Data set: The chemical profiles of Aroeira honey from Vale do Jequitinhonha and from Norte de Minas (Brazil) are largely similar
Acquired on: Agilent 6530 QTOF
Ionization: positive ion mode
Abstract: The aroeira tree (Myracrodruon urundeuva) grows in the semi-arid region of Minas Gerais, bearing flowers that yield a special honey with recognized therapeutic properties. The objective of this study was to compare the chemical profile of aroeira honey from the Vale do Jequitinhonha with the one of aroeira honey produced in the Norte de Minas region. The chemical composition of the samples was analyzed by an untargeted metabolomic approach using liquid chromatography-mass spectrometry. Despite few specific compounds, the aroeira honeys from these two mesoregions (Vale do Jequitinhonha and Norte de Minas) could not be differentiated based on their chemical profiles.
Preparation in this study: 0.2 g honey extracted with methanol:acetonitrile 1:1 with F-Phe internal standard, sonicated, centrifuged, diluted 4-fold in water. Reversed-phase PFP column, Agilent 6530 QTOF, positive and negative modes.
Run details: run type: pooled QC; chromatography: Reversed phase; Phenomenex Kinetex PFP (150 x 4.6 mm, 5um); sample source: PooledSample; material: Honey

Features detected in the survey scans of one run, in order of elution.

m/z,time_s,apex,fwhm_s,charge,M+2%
135.052,447,1.6e3,3,-,-
149.060,447,2.3e3,11,-,-
395.181,448,3.3e3,4,1,-
227.127,448,2.1e3,3,-,-
417.164,448,1.2e3,3,-,-
303.143,448,1.1e3,5,-,-
159.067,448,3.0e3,4,-,-
319.167,448,1.7e3,4,-,-
130.086,448,1.5e3,21,-,-
292.121,448,1.3e3,11,-,-
223.062,448,1.2e3,7,-,-
236.150,448,1.1e3,5,-,-
154.050,449,2.4e3,5,-,-
222.113,449,2.2e3,5,-,-
166.959,449,1.2e3,12,-,-
241.103,449,1.3e3,4,-,-
179.071,450,1.8e3,4,-,-
311.074,450,2.1e3,4,-,-
258.172,450,1.3e3,6,-,-
365.103,450,1.2e3,4,-,-
105.032,450,1.1e3,3,-,-
134.891,451,1.7e3,4,-,-
309.119,451,1.3e3,3,-,-
359.154,451,1.3e3,5,-,-
264.125,451,1.1e3,12,-,-
322.129,451,2.7e3,4,-,-
311.137,451,1.8e3,28,-,-
337.088,451,1.1e3,6,-,-
391.284,452,1.7e3,26,-,-
122.968,452,1.4e3,13,-,-
111.044,452,1.0e3,6,-,-
146.060,452,4.7e3,5,-,-
308.113,452,2.0e3,4,-,-
129.104,452,1.6e3,3,-,-
338.344,452,1.2e3,10,-,-
317.114,452,1.0e3,7,-,-
360.109,453,1.7e3,4,-,-
289.120,453,1.2e3,4,-,-
313.128,454,3.5e3,7,1,-
267.138,454,1.6e3,4,-,-
292.118,454,1.5e3,4,-,-
110.977,454,2.4e3,4,-,-
441.802,454,1.3e3,35,-,-
128.071,455,3.5e3,4,-,-
281.103,455,1.8e3,4,-,-
165.055,455,1.7e3,4,-,-
315.156,455,1.6e3,24,-,-
591.121,455,1.1e3,3,-,-
310.095,455,1.8e3,4,-,-
170.997,455,1.8e3,11,-,-
161.060,455,1.4e3,7,-,-
545.127,455,1.2e3,3,-,-
109.068,455,1.2e3,8,-,-
122.070,455,1.2e3,4,-,-
234.149,456,2.1e3,43,-,-
110.071,456,1.5e3,30,-,-
135.046,456,1.2e3,5,-,-
190.085,456,2.0e3,9,-,-
391.201,456,1.1e3,4,-,-
502.191,457,1.7e3,8,1,-
164.073,457,1.3e3,3,-,-
194.116,458,1.1e3,4,-,-
202.086,459,1.9e3,4,-,-
393.298,459,1.5e3,58,-,-
111.044,459,1.4e3,4,-,-
310.091,459,1.3e3,5,-,-
391.206,459,1.2e3,8,-,-
227.127,459,1.2e3,6,-,-
152.903,459,2.5e3,77,-,-
136.061,459,2.0e3,5,-,-
134.096,459,1.7e3,10,-,-
298.096,459,1.6e3,4,-,-
129.102,459,1.3e3,6,-,-
303.168,459,1.1e3,4,-,-
298.164,459,1.0e3,4,-,-
153.139,460,3.6e3,39,-,-
291.134,461,2.9e3,6,-,-
398.181,461,1.8e3,4,-,-
128.951,461,1.5e3,5,-,-
351.081,461,1.3e3,32,-,-
323.075,461,1.4e3,5,-,-
227.124,461,1.2e3,6,-,-
102.943,461,1.1e3,12,-,-
400.198,462,1.1e3,5,-,-
334.128,462,2.7e3,6,1,-
133.063,462,1.4e3,6,-,-
122.969,463,1.4e3,18,-,-
281.139,463,1.3e3,5,-,-
402.116,463,1.3e3,9,1,-
148.076,463,1.0e3,5,-,-
165.102,463,4.0e3,4,1,-
389.179,463,2.0e3,5,-,-
141.002,463,1.8e3,54,-,-
208.097,463,1.4e3,11,-,-
264.122,463,1.2e3,5,-,-
144.082,463,1.1e3,24,-,-
320.116,463,1.1e3,13,-,-
150.091,464,2.2e3,9,-,-
281.135,464,1.6e3,5,-,-
152.979,464,1.4e3,9,-,-
264.125,464,1.3e3,6,-,-
175.087,464,1.1e3,5,-,-
294.134,464,4.3e3,12,1,-
312.145,464,3.0e3,12,-,-
123.099,464,1.8e3,17,-,-
116.931,465,1.5e3,12,-,-
149.059,465,1.5e3,9,-,-
461.157,465,1.4e3,3,-,-
217.108,465,1.2e3,4,-,-
265.025,465,1.1e3,17,-,-
312.233,465,1.1e3,6,-,-
305.144,465,1.0e3,3,-,-
342.145,466,4.0e3,11,1,-
135.044,466,1.3e3,13,-,-
141.959,466,1.2e3,54,-,-
309.099,466,3.1e3,8,-,-
110.070,466,1.3e3,8,-,-
389.176,466,1.2e3,4,-,-
196.097,467,2.3e3,13,-,-
308.170,467,1.9e3,8,-,-
323.129,467,1.5e3,4,-,-
290.160,467,3.5e3,10,-,-
277.097,467,1.6e3,9,-,-
309.126,467,1.5e3,7,-,-
166.959,467,1.4e3,24,-,-
146.060,468,2.2e3,5,-,-
116.071,468,1.3e3,5,-,-
320.186,468,1.7e3,4,-,-
376.079,468,1.4e3,4,-,-
201.103,468,1.2e3,9,-,-
137.965,468,1.2e3,17,-,-
247.109,469,3.9e3,6,-,-
334.121,469,1.1e3,4,-,-
367.150,469,1.5e3,6,-,-
152.981,469,1.4e3,11,-,-
123.119,469,1.1e3,5,-,-
275.111,470,2.5e3,11,-,-
188.107,470,1.6e3,5,-,-
234.113,470,1.4e3,4,-,-
207.032,470,1.5e3,51,-,-
313.124,471,1.5e3,7,-,-
175.088,471,1.2e3,12,-,-
367.146,471,1.0e3,5,-,-
126.967,471,1.2e3,24,-,-
233.136,471,1.1e3,10,-,-
253.106,471,1.1e3,9,-,-
216.979,472,1.3e3,16,-,-
347.083,472,1.1e3,6,-,-
127.039,473,2.0e3,23,-,-
234.152,473,1.8e3,3,-,-
105.033,473,1.5e3,8,-,-
140.957,473,1.2e3,14,-,-
204.102,474,2.1e3,4,-,-
311.140,475,1.4e3,6,-,-
414.269,475,1.1e3,9,-,-
192.101,476,1.2e3,4,-,-
305.158,476,1.0e3,5,-,-
128.951,477,1.8e3,34,-,-
289.119,477,3.9e3,5,1,-
123.046,477,1.1e3,6,-,-
479.167,478,2.6e3,3,1,-
391.207,478,1.6e3,11,-,-
188.108,478,1.1e3,8,-,-
387.162,478,2.9e3,6,1,-
332.021,478,1.9e3,5,-,-
236.129,478,1.7e3,5,-,-
501.159,479,3.9e3,4,1,-
367.150,479,3.9e3,8,-,-
108.057,479,3.8e3,4,-,-
359.124,479,2.5e3,3,-,-
105.046,479,2.0e3,5,-,-
316.174,479,1.7e3,4,-,-
521.178,479,1.2e3,5,-,-
313.120,479,1.1e3,11,-,-
240.062,479,4.3e3,4,-,-
319.130,479,4.0e3,18,-,-
107.050,479,3.9e3,4,-,-
120.056,479,3.7e3,5,-,-
234.044,479,3.4e3,4,-,-
117.058,479,2.4e3,4,-,-
149.062,479,2.3e3,12,-,-
376.083,479,1.6e3,5,-,-
138.094,479,1.5e3,5,-,-
147.045,479,1.1e3,4,-,-
349.140,480,4.0e3,7,1,-
218.079,480,2.1e3,5,-,-
119.049,480,2.0e3,6,-,-
144.081,480,1.5e3,5,-,-
122.035,480,1.1e3,6,-,-
551.234,480,1.1e3,4,-,-
265.022,480,1.1e3,13,-,-
399.128,480,1.1e3,14,-,-
323.161,480,3.2e3,4,1,-
365.106,480,2.3e3,8,-,-
296.149,480,2.0e3,12,-,-
138.965,480,1.7e3,11,-,-
331.133,480,1.4e3,8,-,-
160.112,480,1.3e3,15,-,-
117.069,480,1.2e3,4,-,-
305.151,481,1.8e3,5,-,-
